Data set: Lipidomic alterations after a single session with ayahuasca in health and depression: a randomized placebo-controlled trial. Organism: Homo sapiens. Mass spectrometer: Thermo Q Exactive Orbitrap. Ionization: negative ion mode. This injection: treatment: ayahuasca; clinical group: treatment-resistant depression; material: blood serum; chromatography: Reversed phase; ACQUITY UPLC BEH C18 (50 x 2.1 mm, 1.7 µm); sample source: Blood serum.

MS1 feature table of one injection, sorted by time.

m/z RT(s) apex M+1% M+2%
433.2081 292 6.7e4 - -
216.9885 293 1.4e5 - -
391.3157 293 9.0e4 - -
222.9765 293 9.0e4 - -
116.0798 293 8.8e4 - -
234.9286 293 8.6e4 - -
327.2541 293 6.8e4 - -
453.2899 294 8.2e4 - -
359.2074 294 7.0e4 - -
243.1601 295 8.9e4 - -
136.8630 295 7.2e4 - -
301.1658 295 6.9e4 - -
223.7983 295 6.8e4 - -
233.9784 295 9.4e4 - -
300.0808 295 9.0e4 - -
249.1496 295 8.1e4 - -
298.2469 295 7.3e4 - -
283.1914 295 7.1e4 - -
146.9597 296 1.5e5 - -
161.0455 297 8.7e4 - -
403.1970 297 8.3e4 - -
182.9885 297 6.8e4 - -
339.2902 297 1.1e5 - -
230.0280 297 1.1e5 - -
125.0431 297 1.0e5 - -
189.0073 298 8.3e4 - -
141.0113 299 2.7e5 - -
140.9732 299 1.4e5 - -
188.9718 299 1.0e5 - -
290.9058 299 8.0e4 - -
209.0043 300 1.1e5 - -
223.7982 300 9.7e4 - -
475.2543 300 7.9e4 - -
169.1234 300 7.5e4 - -
123.0564 300 7.0e4 - -
131.0614 300 6.8e4 - -
149.0094 301 8.7e4 - -
183.0046 301 8.6e4 - -
387.2025 301 8.3e4 - -
389.0762 301 6.8e4 - -
215.1651 302 8.2e4 - -
136.0165 302 7.4e4 - -
469.3101 302 6.8e4 - -
175.0975 303 9.6e4 - -
391.3053 303 7.4e4 - -
301.1656 303 7.2e4 - -
139.0765 303 6.9e4 - -
163.0400 303 1.1e5 - -
418.9129 303 1.0e5 - -
111.0200 303 8.5e4 - -
211.9312 303 7.5e4 - -
185.0278 303 7.2e4 - -
245.1031 303 7.1e4 - -
403.2333 303 7.1e4 - -
337.2359 304 1.6e5 - -
231.0873 304 7.1e4 - -
817.5798 305 2.3e5 - -
616.3253 306 9.4e4 - -
183.0331 306 8.7e4 - -
547.3116 306 7.9e4 - -
141.0624 307 1.4e5 - -
552.3308 308 1.1e5 - -
146.9598 308 1.5e5 - -
401.2180 308 1.1e5 - -
578.3459 308 9.8e4 - -
435.8610 308 7.1e4 - -
197.9631 309 2.2e5 - -
100.9336 309 8.0e4 - -
375.1661 309 7.5e4 - -
197.1182 309 7.0e4 - -
389.1816 309 7.0e4 - -
375.1848 310 2.0e5 - -
139.0071 310 1.3e5 - -
357.1918 310 8.5e4 - -
396.1461 310 7.5e4 - -
131.0614 310 7.4e4 - -
253.1444 310 7.3e4 - -
229.1078 310 7.2e4 - -
412.8736 310 7.2e4 - -
217.0892 311 1.6e5 - -
602.3462 311 1.6e5 - -
157.9941 311 7.6e4 - -
165.0556 311 7.3e4 - -
257.1030 311 7.0e4 - -
229.1444 311 8.7e4 - -
517.0033 311 8.6e4 - -
147.0135 311 8.2e4 - -
334.9927 311 8.2e4 - -
139.0230 311 7.5e4 - -
459.2603 311 6.8e4 - -
141.0612 312 1.4e5 - -
149.0607 312 6.8e4 - -
225.1133 312 6.8e4 - -
290.1690 313 7.8e4 - -
572.8048 313 6.9e4 - -
365.2462 314 1.4e5 - -
428.9149 314 1.1e5 - -
413.2203 314 1.0e5 - -
231.0872 314 8.9e4 - -
381.3374 314 1.1e5 - -
127.0764 314 7.4e4 - -
171.0662 314 6.8e4 - -
141.0111 315 2.8e5 - -
224.0232 315 1.2e5 - -
142.9097 315 1.1e5 - -
301.1655 315 7.7e4 - -
145.0870 315 7.1e4 - -
267.2329 316 1.6e5 - -
543.2296 316 9.1e4 - -
597.2174 316 7.3e4 - -
216.9858 316 7.1e4 - -
280.2364 317 1.6e5 - -
457.9982 317 1.3e5 - -
336.9518 317 9.5e4 - -
147.9702 317 7.3e4 - -
172.1060 317 7.0e4 - -
183.0047 317 7.8e4 - -
522.2388 317 7.3e4 - -
155.1077 318 9.9e4 - -
255.1238 318 9.5e4 - -
100.9335 318 8.9e4 - -
345.1554 318 8.1e4 - -
569.2222 318 7.0e4 - -
417.3222 319 1.1e5 - -
197.0203 319 8.2e4 - -
229.1443 319 7.7e4 - -
157.0355 319 7.0e4 - -
331.1764 319 6.8e4 - -
216.9887 319 1.5e5 - -
415.2336 319 9.7e4 - -
176.9809 319 7.6e4 - -
418.9129 320 8.0e4 - -
376.8911 320 7.5e4 - -
161.0454 320 7.2e4 - -
146.9599 321 1.5e5 - -
378.9849 321 1.2e5 - -
187.1339 321 1.0e5 - -
206.9803 321 7.3e4 - -
131.0713 322 9.8e4 - -
424.8563 322 9.5e4 - -
316.9246 322 7.2e4 - -
568.9478 322 6.8e4 - -
290.9059 322 8.1e4 - -
451.8752 322 6.7e4 - -
453.2888 323 1.3e5 - -
165.0408 323 9.6e4 - -
286.9508 323 8.5e4 - -
343.1759 323 8.4e4 - -
431.2284 323 7.1e4 - -
512.8379 323 7.1e4 - -
127.0400 324 1.4e5 - -
125.9000 324 1.3e5 - -
818.5841 324 1.2e5 - -
216.9202 324 1.1e5 - -
183.0329 324 1.1e5 - -
241.1807 324 1.0e5 - -
318.0367 324 9.1e4 - -
169.0169 324 7.8e4 - -
229.0445 325 9.0e4 - -
313.2386 325 8.5e4 - -
253.1443 325 8.1e4 - -
246.9941 325 9.2e4 - -
223.7981 325 9.0e4 - -
157.0505 325 8.5e4 - -
355.0107 326 1.2e5 - -
513.3031 326 1.2e5 - -
159.9756 326 1.0e5 - -
522.2386 326 9.8e4 - -
300.0807 326 8.9e4 - -
217.1081 326 8.8e4 - -
255.9604 326 8.2e4 - -
471.2815 327 2.2e5 - -
257.1396 327 1.3e5 - -
173.0454 327 1.1e5 - -
469.3111 327 8.0e4 - -
130.0954 327 7.6e4 - -
381.0326 327 7.3e4 - -
445.2576 327 6.7e4 - -
280.9741 328 3.0e5 - -
541.3230 328 1.3e5 - -
257.2395 328 1.2e5 - -
492.2467 328 1.1e5 - -
100.9336 328 1.1e5 - -
233.9784 328 1.0e5 - -
389.4948 328 1.0e5 - -
591.2794 328 1.0e5 - -
517.0032 328 7.0e4 - -
116.9209 328 6.8e4 - -
520.2815 328 2.3e5 - -
282.9713 328 1.7e5 - -
327.1805 328 1.2e5 - -
183.0046 328 1.0e5 - -
369.3010 328 8.1e4 - -
327.2539 328 7.7e4 - -
269.1398 328 6.8e4 - -
140.9735 329 1.5e5 - -
492.9618 329 1.1e5 - -
301.1654 329 7.2e4 - -
490.8729 329 7.1e4 - -
415.2334 330 8.0e4 - -
222.9764 330 7.5e4 - -
412.9503 330 7.5e4 - -
141.0112 330 2.8e5 - -
248.0798 330 1.5e5 - -
125.8999 330 1.0e5 - -
569.2216 330 7.1e4 - -
407.2650 331 1.1e5 - -
842.5906 331 9.4e4 - -
229.1078 331 7.7e4 - -
431.2283 332 9.6e4 - -
413.2209 332 8.6e4 - -
512.8384 332 7.1e4 - -
508.8126 333 1.1e5 - -
216.9888 333 1.4e5 - -
113.0608 333 9.6e4 - -
168.0302 333 9.0e4 - -
448.9964 333 6.8e4 - -
300.2626 334 7.8e4 - -
271.1188 335 1.2e5 - -
139.0231 335 9.9e4 - -
146.9185 335 9.2e4 - -
233.9786 335 8.8e4 - -
136.8629 335 7.4e4 - -
331.1763 335 7.1e4 - -
146.9599 336 1.5e5 - -
412.8738 336 9.9e4 - -
221.8004 336 7.2e4 - -
315.1809 336 6.8e4 - -
329.1606 336 9.1e4 - -
255.1238 336 7.9e4 - -
153.0920 336 7.3e4 - -
211.9313 337 8.2e4 - -
369.3009 337 8.1e4 - -
332.8840 337 6.7e4 - -
547.3118 338 8.8e4 - -
286.9509 338 7.9e4 - -
123.0564 338 7.9e4 - -
621.0015 338 7.7e4 - -
302.9991 339 1.8e5 - -
274.9621 339 9.6e4 - -
391.3159 339 9.1e4 - -
543.2295 339 8.3e4 - -
127.0764 339 8.0e4 - -
153.0557 339 7.8e4 - -
428.9150 339 7.7e4 - -
175.0975 339 7.6e4 - -
141.0112 340 2.7e5 - -
490.8728 340 8.1e4 - -
333.1553 340 7.6e4 - -
217.0854 341 9.1e4 - -
216.9175 341 1.5e5 - -
140.9719 341 1.4e5 - -
171.0200 341 8.7e4 - -
257.1029 342 8.7e4 - -
255.9605 342 8.1e4 - -
259.1552 342 7.8e4 - -
331.1766 343 7.2e4 - -
136.0165 343 6.8e4 - -
469.3108 344 8.3e4 - -
136.8630 344 7.6e4 - -
132.8679 344 2.5e5 - -
116.0797 344 1.1e5 - -
290.9058 344 9.0e4 - -
223.7982 344 9.0e4 - -
389.1819 344 7.9e4 - -
230.9346 344 7.4e4 - -
221.0666 345 1.2e5 - -
187.1339 345 1.1e5 - -
213.1135 345 8.7e4 - -
376.9436 345 7.7e4 - -
122.0329 347 9.6e4 - -
222.9765 347 8.1e4 - -
145.0869 347 7.8e4 - -
365.2670 347 3.8e5 - -
201.0305 347 7.9e4 - -
298.2467 347 7.2e4 - -
379.2521 348 4.0e5 - -
245.1031 348 8.5e4 - -
396.1460 348 8.3e4 - -
451.8753 348 8.2e4 - -
492.9617 348 7.7e4 - -
139.0231 349 8.2e4 - -
522.2386 349 7.5e4 - -
313.2384 349 7.3e4 - -
197.0203 349 7.3e4 - -
591.2798 349 6.8e4 - -
366.2705 349 9.2e4 - -
217.0200 349 8.2e4 - -
189.0072 349 7.2e4 - -
223.0282 350 9.3e4 - -
343.0369 350 8.7e4 - -
139.0765 350 8.6e4 - -
412.9503 350 8.0e4 - -
122.0248 351 9.0e4 - -
117.0557 351 8.3e4 - -
465.3343 351 7.9e4 - -
445.2432 351 7.6e4 - -
313.1296 351 7.0e4 - -
465.2798 352 1.1e5 - -
206.9805 352 8.4e4 - -
118.0411 352 1.1e5 - -
434.9320 354 1.8e5 - -
146.9183 354 7.3e4 - -
301.0776 355 8.7e4 - -
316.9250 355 8.4e4 - -
336.9519 355 8.1e4 - -
568.9474 355 8.1e4 - -
146.9737 355 7.6e4 - -
161.0456 355 7.4e4 - -
301.1655 355 7.1e4 - -
361.1869 355 6.8e4 - -
141.0112 355 2.9e5 - -
375.2935 355 1.4e5 - -
216.9855 355 8.8e4 - -
517.0034 355 7.7e4 - -
147.9701 355 7.2e4 - -
512.8379 355 6.9e4 - -
172.1060 356 9.0e4 - -
142.0121 356 9.0e4 - -
259.1189 356 8.8e4 - -
435.8606 356 8.4e4 - -
183.0330 356 7.7e4 - -
229.1079 356 7.4e4 - -
125.9002 357 1.0e5 - -
145.0869 358 9.2e4 - -
375.1660 358 8.2e4 - -
146.9720 358 1.7e5 - -
331.1398 358 1.2e5 - -
257.1030 358 1.0e5 - -
173.0454 358 8.0e4 - -
334.9928 358 7.1e4 - -
149.0607 359 8.1e4 - -
189.9796 360 9.0e4 - -
539.3472 360 7.2e4 - -
415.3065 360 6.9e4 - -
146.9599 361 1.6e5 - -
301.1656 361 8.0e4 - -
285.2072 361 7.4e4 - -
574.9662 361 7.0e4 - -
246.9941 362 1.0e5 - -
216.9859 362 8.1e4 - -
309.2799 363 9.5e4 - -
347.8782 363 9.1e4 - -
111.0201 363 8.8e4 - -
171.0663 363 8.8e4 - -
225.1134 363 7.9e4 - -
591.2799 363 7.7e4 - -
490.8729 363 8.1e4 - -
255.1238 363 7.6e4 - -
213.0156 363 7.3e4 - -
331.1764 363 7.3e4 - -
206.9804 363 7.2e4 - -
614.9842 364 1.3e5 - -
140.9720 364 1.3e5 - -
146.9610 364 1.1e5 - -
512.8379 364 7.9e4 - -
131.0613 365 7.5e4 - -
141.0627 366 1.2e5 - -
217.0904 366 1.2e5 - -
619.2998 366 9.9e4 - -
157.0505 366 9.2e4 - -
175.0975 366 8.2e4 - -
223.7983 366 8.0e4 - -
333.1555 366 7.5e4 - -
467.2861 366 2.2e5 - -
412.8738 366 1.1e5 - -
100.9336 366 8.2e4 - -
343.1760 366 8.0e4 - -
186.1579 366 7.2e4 - -
201.0306 366 7.1e4 - -
213.1134 366 7.1e4 - -
300.0811 367 8.9e4 - -
303.1450 367 7.7e4 - -
229.0445 367 7.4e4 - -
465.3346 368 1.0e5 - -
186.1136 368 9.5e4 - -
241.1808 368 8.9e4 - -
492.2463 368 7.4e4 - -
251.1480 368 7.2e4 - -
286.9509 369 8.6e4 - -
508.3570 370 8.2e4 - -
206.9804 370 6.9e4 - -
217.0874 371 1.6e5 - -
194.9280 371 9.6e4 - -
369.3011 371 8.9e4 - -
147.0133 371 8.3e4 - -
314.8733 371 6.9e4 - -
471.2618 371 6.7e4 - -
169.0170 371 1.0e5 - -
171.0201 371 9.2e4 - -
356.9770 371 8.2e4 - -
407.2651 371 7.7e4 - -
146.9603 372 1.4e5 - -
300.2626 373 8.2e4 - -
146.9183 374 8.3e4 - -
274.9622 374 8.0e4 - -
123.0564 374 7.6e4 - -
327.1449 374 6.7e4 - -
188.9718 374 9.7e4 - -
145.0869 374 7.9e4 - -
